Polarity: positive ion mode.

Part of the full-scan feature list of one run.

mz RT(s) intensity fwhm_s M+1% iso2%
422.344 26 1.6e4 9 - -
440.153 26 1.3e4 9 - -
414.306 26 1.1e4 6 - -
408.288 26 1.1e4 9 - -
429.210 26 1.1e4 4 - -
413.177 26 1.0e4 9 - -
412.127 26 1.0e4 8 - -
410.259 26 8.1e3 5 - -
443.223 27 1.6e4 9 - -
437.341 27 1.4e4 9 - -
407.277 27 1.4e4 9 - -
439.358 27 1.3e4 9 - -
433.257 27 1.2e4 7 - -
430.140 27 1.1e4 8 - -
431.086 27 1.1e4 9 - -
422.244 27 1.1e4 9 - -
414.126 27 1.0e4 9 - -
435.219 27 9.6e3 7 - -
421.257 27 9.5e3 7 - -
435.271 28 1.6e4 7 - -
429.258 28 1.4e4 9 - -
425.308 28 1.4e4 6 - -
440.342 28 1.2e4 9 - -
430.213 28 1.0e4 9 - -
438.217 28 9.6e3 6 - -
428.954 29 1.7e4 9 - -
443.388 29 1.3e4 9 - -
407.168 29 1.0e4 9 - -
420.854 29 1.5e4 9 - -
406.272 29 1.3e4 8 - -
412.326 29 1.2e4 9 - -
447.170 29 1.1e4 4 - -
433.366 29 1.1e4 7 - -
415.325 30 1.6e4 9 - -
435.346 30 1.5e4 9 - -
438.380 30 1.5e4 7 - -
402.211 30 1.4e4 9 - -
424.451 30 1.3e4 9 - -
446.120 30 1.1e4 9 - -
426.140 30 8.6e3 9 - -
